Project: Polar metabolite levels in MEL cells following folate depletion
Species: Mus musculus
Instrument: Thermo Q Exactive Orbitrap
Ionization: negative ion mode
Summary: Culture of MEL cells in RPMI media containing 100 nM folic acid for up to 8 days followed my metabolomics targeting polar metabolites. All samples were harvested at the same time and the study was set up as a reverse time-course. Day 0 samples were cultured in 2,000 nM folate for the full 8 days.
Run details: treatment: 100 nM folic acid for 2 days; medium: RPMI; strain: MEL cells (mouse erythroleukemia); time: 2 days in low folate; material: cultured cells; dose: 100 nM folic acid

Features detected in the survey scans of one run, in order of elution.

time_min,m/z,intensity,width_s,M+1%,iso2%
11.59,243.063,7.1e4,12,-,-
11.59,206.031,6.6e4,23,-,-
11.59,157.088,6.3e4,430,-,-
11.59,112.041,5.0e4,44,-,-
11.59,144.031,4.9e4,19,-,-
11.59,154.015,4.6e4,40,-,-
11.59,487.203,4.6e4,23,-,-
11.59,137.941,4.5e4,26,-,-
11.59,163.062,4.2e4,49,-,-
11.59,501.218,4.1e4,28,-,-
11.59,102.020,3.6e4,46,-,-
11.59,441.182,3.4e4,12,-,-
11.59,174.955,3.3e4,35,-,-
11.63,288.132,5.1e4,14,-,-
11.63,158.945,3.8e4,14,-,-
11.63,352.062,3.5e4,9,-,-
11.63,130.015,3.3e4,12,-,-
11.63,188.940,3.2e4,16,-,-
11.63,382.066,3.0e4,12,-,-
11.67,118.999,3.8e5,16,-,-
11.67,431.101,5.7e4,14,-,-
11.67,295.032,5.0e4,12,-,-
11.67,201.136,4.8e4,14,-,-
11.67,321.056,4.6e4,12,-,-
11.67,369.058,4.4e4,30,-,-
11.67,294.030,4.3e4,23,-,-
11.67,185.082,3.9e4,35,-,-
11.67,94.984,3.7e4,9,-,-
11.71,351.058,2.4e5,28,-,-
11.71,278.999,1.2e5,37,-,-
11.71,149.010,1.1e5,14,-,-
11.71,643.121,7.4e4,14,-,-
11.71,96.985,7.0e4,63,-,-
11.71,132.868,5.2e4,30,-,-
11.71,130.999,3.5e4,16,-,-
11.71,272.993,3.0e4,9,-,-
11.71,235.047,2.9e4,14,-,-
11.73,503.930,4.4e4,13,-,-
11.75,90.972,5.8e5,30,-,-
11.75,390.983,4.0e5,26,11,-
11.75,312.009,3.3e5,28,-,-
11.75,487.952,2.8e5,16,27,18
11.75,487.967,1.4e5,14,-,-
11.75,244.471,1.1e5,16,-,-
11.75,389.987,1.0e5,26,-,-
11.75,338.068,9.0e4,14,-,-
11.75,521.941,7.7e4,14,-,-
11.75,175.017,6.5e4,9,-,-
11.75,468.960,5.7e4,16,-,-
11.75,393.050,5.2e4,35,-,-
11.75,258.539,5.0e4,14,-,-
11.75,251.462,5.0e4,12,-,-
11.75,762.102,4.7e4,14,-,-
11.75,247.058,4.0e4,12,-,-
11.75,250.948,3.7e4,30,-,-
11.75,197.958,3.7e4,30,-,-
11.75,252.925,3.6e4,23,-,-
11.75,142.981,3.6e4,14,-,-
11.75,518.906,3.0e4,12,-,-
11.77,518.087,6.8e4,12,22,-
11.79,78.959,5.4e5,7,-,-
11.79,187.025,3.6e5,14,-,-
11.79,252.478,2.1e5,16,20,-
11.79,306.051,1.1e5,19,-,-
11.79,356.977,9.4e4,26,-,-
11.79,288.085,6.9e4,19,-,-
11.79,258.949,5.8e4,14,-,-
11.79,309.010,4.6e4,26,-,-
11.79,99.045,4.3e4,12,-,-
11.79,211.098,2.9e4,21,-,-
11.79,212.835,2.9e4,9,-,-
11.83,380.545,1.7e5,16,-,-
11.83,274.058,1.6e5,12,-,-
11.83,143.035,1.3e5,16,-,-
11.83,744.089,9.6e4,19,23,-
11.83,359.044,9.3e4,28,-,-
11.83,172.971,9.2e4,63,-,-
11.83,154.948,8.4e4,51,-,-
11.83,374.999,8.2e4,19,-,-
11.83,258.922,7.8e4,40,-,-
11.83,253.003,7.4e4,28,-,-
11.83,169.099,6.6e4,51,-,-
11.83,254.016,4.9e4,23,-,-
11.83,743.192,4.7e4,12,-,-
11.83,549.550,4.5e4,12,-,-
11.83,203.057,3.9e4,19,-,-
11.83,155.072,3.9e4,12,-,-
11.83,371.092,3.8e4,14,-,-
11.83,137.036,3.1e4,9,-,-
11.83,557.540,2.9e4,9,-,-
11.87,322.931,2.8e5,12,-,-
11.87,405.074,2.4e5,14,-,-
11.87,655.112,1.3e5,12,-,-
11.87,232.925,9.7e4,56,-,-
11.87,80.965,8.1e4,67,-,-
11.87,166.044,7.7e4,35,-,-
11.87,709.127,7.3e4,9,-,-
11.87,171.067,6.8e4,65,-,-
11.87,667.069,6.2e4,14,-,-
11.87,269.249,4.8e4,14,-,-
11.87,152.036,4.8e4,46,-,-
11.87,731.108,4.8e4,12,-,-
11.87,610.118,4.2e4,12,-,-
11.87,669.065,3.7e4,9,-,-
11.87,323.063,3.7e4,12,-,-
11.90,306.068,5.2e5,16,21,-
11.90,306.571,5.0e5,16,22,-
11.90,452.084,4.5e5,14,15,-
11.90,308.073,3.8e5,16,-,-
11.90,236.024,3.8e5,12,8,8
11.90,225.538,2.5e5,14,-,-
11.90,359.004,2.0e5,16,-,-
11.90,226.943,1.3e5,16,-,-
11.90,649.098,1.1e5,16,-,-
11.90,203.044,8.5e4,12,-,-
11.90,148.965,8.2e4,12,-,-
11.90,308.575,6.5e4,16,-,-
11.90,170.978,5.8e4,14,-,-
11.90,304.062,5.4e4,16,-,-
11.90,235.027,5.2e4,26,-,-
11.90,175.033,5.1e4,16,-,-
11.90,267.037,5.1e4,14,-,-
11.90,639.139,4.8e4,9,-,-
11.90,278.003,3.9e4,12,-,-
11.94,99.009,3.0e5,49,-,-
11.94,275.089,2.6e5,14,-,-
11.94,334.959,1.5e5,14,-,-
11.94,152.535,9.7e4,23,-,-
11.94,188.021,5.5e4,14,-,-
11.94,126.020,5.4e4,12,-,-
11.94,333.029,5.0e4,12,-,-
11.94,135.045,4.5e4,30,-,-
11.94,235.171,3.6e4,30,-,-
11.94,100.988,3.4e4,12,-,-
11.98,308.979,3.2e5,28,-,-
11.98,293.535,3.1e5,14,29,-
11.98,232.010,1.4e5,28,-,-
11.98,349.043,9.2e4,21,-,-
11.98,315.002,4.6e4,28,-,-
11.98,348.918,4.4e4,12,-,-
12.02,265.021,5.3e5,16,13,-
12.02,518.958,2.8e5,13,-,-
12.02,270.940,2.4e5,12,-,-
12.02,209.977,1.9e5,12,-,-
12.02,287.954,1.6e5,12,-,-
12.02,558.040,1.5e5,12,57,-
12.02,281.016,1.5e5,16,-,-
12.02,566.029,1.2e5,12,-,-
12.02,338.006,1.0e5,35,-,-
12.02,366.928,9.2e4,12,-,-
12.02,115.040,8.7e4,90,-,-
12.02,269.944,6.3e4,12,-,-
12.02,289.950,6.0e4,9,-,-
12.02,160.026,5.2e4,14,-,-
12.02,337.057,5.1e4,19,-,-
12.02,524.932,4.7e4,9,-,-
12.02,580.261,4.4e4,40,-,-
12.02,520.954,3.5e4,9,-,-
12.06,261.073,4.9e5,14,12,-
12.06,417.023,4.2e5,14,18,-
12.06,542.929,3.2e5,12,21,-
12.06,258.976,1.8e5,16,-,-
12.06,229.047,1.6e5,14,-,-
12.06,512.925,1.6e5,10,41,-
12.06,534.937,1.2e5,12,-,-
12.06,754.915,8.0e4,9,-,-
12.06,144.946,8.0e4,12,-,-
12.06,522.943,7.0e4,14,-,-
12.06,132.995,6.4e4,12,-,-
12.06,260.453,5.7e4,9,-,-
12.06,507.934,5.3e4,14,37,-
12.06,281.973,5.2e4,12,-,-
12.06,439.088,5.1e4,14,-,-
12.06,211.973,5.0e4,9,-,-
12.06,132.031,4.4e4,9,-,-
12.06,501.462,4.2e4,9,-,-
12.06,164.940,4.0e4,12,-,-
12.06,501.218,3.7e4,12,-,-
12.06,290.948,3.6e4,9,-,-
12.06,299.957,3.4e4,12,-,-
12.08,508.950,5.7e4,8,47,-
12.08,519.960,5.7e4,12,-,-
12.08,505.436,3.5e4,12,-,-
12.10,200.994,6.0e5,14,-,-
12.10,259.951,5.5e5,14,-,-
12.10,252.960,4.4e5,16,-,-
12.10,359.990,3.6e5,16,-,-
12.10,240.978,3.4e5,16,16,-
12.10,110.025,3.1e5,99,-,-
12.10,267.439,2.6e5,16,-,-
12.10,535.885,2.5e5,16,-,-
12.10,158.926,2.5e5,16,-,-
12.10,111.020,2.3e5,23,-,-
12.10,414.973,1.7e5,19,-,-
12.10,500.962,1.6e5,10,-,-
12.10,502.437,1.5e5,12,46,-
12.10,440.944,1.3e5,14,-,-
12.10,560.941,1.2e5,9,-,-
12.10,542.890,1.1e5,16,-,-
12.10,526.911,1.1e5,14,-,-
12.10,735.936,1.0e5,9,-,-
12.10,268.956,9.7e4,9,-,-
12.10,120.743,8.5e4,16,-,-
12.10,483.314,7.5e4,12,-,-
12.10,743.924,7.4e4,12,-,-
12.10,490.949,6.4e4,14,-,-
12.10,158.921,5.9e4,14,-,-
12.10,113.036,5.1e4,65,-,-
12.10,523.918,4.5e4,9,-,-
12.10,94.965,3.9e4,14,-,-
12.12,509.423,9.1e4,10,-,-
12.14,506.930,4.3e5,14,-,-
12.14,264.943,2.1e5,16,-,-
12.14,282.954,1.9e5,14,-,-
12.14,304.983,1.4e5,9,-,-
12.14,372.985,1.3e5,16,-,-
12.14,335.990,1.3e5,14,-,-
12.14,306.999,1.2e5,12,-,-
12.14,392.905,1.2e5,16,-,-
12.14,966.938,1.1e5,9,-,-
12.14,174.938,9.4e4,14,-,-
12.14,429.950,8.8e4,16,-,-
12.14,822.964,7.5e4,14,-,-
12.14,253.463,6.4e4,9,-,-
12.14,586.937,5.4e4,14,-,-
12.17,360.972,4.5e5,19,-,-
12.17,302.967,3.1e5,12,-,-
12.17,264.953,1.8e5,35,-,-
12.17,125.900,1.5e5,9,-,-
12.17,320.978,1.4e5,9,-,-
12.17,376.937,1.1e5,16,-,-
12.17,421.961,1.0e5,12,-,-
12.17,602.912,9.1e4,12,-,-
12.17,580.931,7.5e4,14,-,-
12.17,437.926,6.8e4,16,-,-
12.17,168.082,6.0e4,320,-,-
12.17,74.994,5.5e4,16,-,-
12.17,513.449,4.5e4,7,-,-
12.17,218.459,4.0e4,9,-,-
12.17,72.970,3.9e4,9,-,-
12.17,138.981,3.7e4,14,-,-
12.21,196.924,5.9e5,14,-,-
12.21,436.958,5.4e5,12,-,-
12.21,211.002,3.3e5,19,-,-
12.21,388.936,2.0e5,14,-,-
12.21,272.042,1.5e5,16,-,-
12.21,138.971,1.4e5,25,-,-
12.21,169.493,1.3e5,16,-,-
12.21,196.932,1.3e5,9,-,-
12.21,195.928,9.9e4,12,-,-
12.21,678.990,9.7e4,9,-,-
12.21,134.916,5.9e4,9,-,-
12.21,376.948,4.0e4,12,-,-
12.25,118.942,4.3e5,12,-,-
12.25,98.956,3.9e5,14,-,-
12.25,375.039,3.9e5,21,-,-
12.25,144.980,3.4e5,14,-,-
12.25,190.931,2.0e5,9,-,-
12.25,152.918,1.8e5,14,-,-
12.25,216.910,1.5e5,12,-,-
12.25,409.044,1.1e5,16,-,-
12.25,458.939,1.0e5,9,-,-
12.25,176.917,1.0e5,12,-,-
12.25,363.036,8.8e4,14,-,-
12.25,191.038,6.7e4,9,-,-
12.25,296.974,6.4e4,9,-,-
12.25,97.960,6.2e4,9,-,-
12.25,398.957,5.8e4,14,-,-
12.25,241.012,5.4e4,21,-,-
12.25,163.062,4.6e4,299,-,-
12.25,168.013,4.1e4,19,-,-
12.29,212.990,5.1e5,16,12,14
12.29,246.978,3.5e5,14,-,-
12.29,228.967,2.1e5,16,-,-
12.29,231.000,2.0e5,12,-,-
12.29,390.038,1.8e5,12,-,-
12.29,310.970,1.6e5,9,-,-
12.29,406.994,1.5e5,12,-,-
12.29,95.006,1.2e5,12,-,-
12.29,125.900,1.1e5,9,-,-
12.29,292.973,6.5e4,12,-,-
12.29,109.041,5.7e4,70,-,-
12.29,228.976,5.6e4,16,-,-
12.29,91.040,3.3e4,9,-,-
12.33,191.027,4.9e5,19,-,-
12.33,213.002,3.8e5,19,-,-
12.33,216.020,1.7e5,16,-,-
12.33,190.934,1.7e5,23,-,-
12.33,579.947,1.4e5,12,-,-
12.33,98.967,1.3e5,14,-,-
12.33,463.005,7.2e4,9,-,-
12.33,358.056,6.8e4,9,-,-
12.33,376.043,6.3e4,16,-,-
12.33,84.022,6.2e4,12,-,-
12.33,232.989,6.1e4,16,-,-
12.33,130.999,5.6e4,26,-,-
12.33,348.478,5.2e4,12,-,-
12.33,187.098,4.4e4,47,-,-
12.37,191.090,2.0e5,21,-,-
12.37,260.475,1.1e5,14,-,-
12.37,374.043,9.6e4,21,-,-
12.37,405.030,5.9e4,12,-,-
12.37,501.444,5.4e4,9,-,-
12.37,534.901,4.7e4,14,-,-
12.37,150.939,3.0e4,16,-,-
12.41,503.947,5.4e5,13,-,-
12.41,183.997,3.5e5,14,-,-
12.41,537.936,2.8e5,12,-,-
12.41,252.469,2.0e5,16,-,-
12.41,125.901,1.5e5,19,-,-
12.41,462.068,1.4e5,14,-,-
12.41,390.983,1.3e5,26,-,-
12.41,266.947,1.2e5,16,-,-
12.41,259.459,1.1e5,16,-,-
12.41,205.036,1.0e5,19,-,-
12.41,191.041,8.2e4,12,-,-
12.41,492.964,7.7e4,9,-,-
12.41,521.959,7.4e4,14,-,-
12.41,493.455,7.4e4,12,-,-
12.41,500.952,5.7e4,8,-,-
12.41,336.329,5.6e4,35,-,-
12.41,541.908,5.3e4,19,-,-
12.41,264.976,4.8e4,9,-,-
12.41,87.045,4.8e4,171,-,-
12.41,235.171,4.8e4,180,-,-
12.41,511.940,4.4e4,9,-,-
12.43,519.925,1.4e5,15,-,-
12.43,505.949,8.9e4,13,-,-
12.45,503.962,2.8e5,16,-,-
12.45,230.530,1.7e5,14,-,-
12.45,365.038,1.5e5,16,-,-
12.45,373.973,1.4e5,47,-,-
12.45,322.046,9.9e4,23,-,-
12.45,302.034,5.2e4,12,-,-
12.48,296.999,7.6e4,30,-,-
12.48,99.020,4.0e4,16,-,-
12.52,117.020,2.9e5,7,-,-
12.52,301.532,1.9e5,16,-,-
12.52,374.968,6.4e4,33,-,-
12.52,525.943,4.2e4,16,-,-
12.52,626.056,3.5e4,14,-,-
12.56,371.976,3.0e5,49,-,-
12.56,500.973,1.5e5,27,-,-
12.56,450.950,1.3e5,28,19,-
12.56,113.000,5.6e4,139,-,-
12.56,119.035,5.4e4,42,-,-
12.56,449.953,3.1e4,23,-,-
12.56,166.015,2.9e4,14,-,-
12.60,191.030,3.8e5,19,-,-
12.60,110.025,2.9e5,193,-,-
12.60,399.011,9.6e4,19,-,-
12.60,319.032,6.2e4,23,-,-
12.60,338.041,5.4e4,14,-,-
12.60,234.984,4.8e4,35,-,-
12.60,212.835,3.8e4,30,-,-
12.60,199.002,3.1e4,19,-,-
12.60,91.040,2.9e4,9,-,-
12.64,131.083,5.0e4,21,-,-
12.64,154.088,3.8e4,26,-,-
12.64,123.057,3.6e4,26,-,-
12.64,104.036,3.3e4,28,-,-
12.64,233.155,3.3e4,21,-,-
12.68,191.107,1.2e5,12,-,-
12.68,426.892,7.6e4,23,-,-
12.68,93.035,4.9e4,33,-,-
12.68,72.993,3.5e4,28,-,-
12.68,182.029,3.1e4,19,-,-
12.68,450.873,3.0e4,16,-,-
12.72,247.010,3.4e5,16,-,-
12.72,422.089,1.2e5,12,-,-
12.72,429.022,1.0e5,14,-,-
12.72,154.999,9.9e4,19,-,-
12.72,410.915,8.5e4,28,-,-
12.72,107.934,7.4e4,115,-,-
12.72,114.937,5.9e4,55,-,-
12.72,402.274,5.0e4,21,-,-
12.72,118.952,4.3e4,16,-,-
12.72,152.535,4.2e4,23,-,-
12.72,159.067,4.0e4,77,-,-
12.72,174.955,4.0e4,26,-,-
12.72,214.833,3.7e4,23,-,-
12.72,407.007,3.3e4,96,-,-
12.76,189.005,2.9e5,16,-,-
12.76,308.979,2.8e5,30,-,-
12.76,410.928,2.6e5,21,-,-
12.76,153.986,1.0e5,21,-,-
12.76,432.910,7.4e4,23,-,-
12.76,351.058,5.1e4,25,-,-
12.76,132.868,4.8e4,26,-,-
12.76,154.015,3.9e4,391,-,-
12.76,128.072,3.6e4,12,-,-
12.76,220.937,3.0e4,9,-,-
12.76,451.950,2.9e4,21,-,-
12.80,117.020,3.7e5,31,-,-
12.80,193.969,6.3e4,26,-,-
12.80,580.261,5.5e4,65,-,-
12.80,185.083,4.3e4,64,-,-
12.80,326.189,4.0e4,30,-,-
12.80,129.039,3.3e4,30,-,-
12.80,132.031,3.0e4,19,-,-
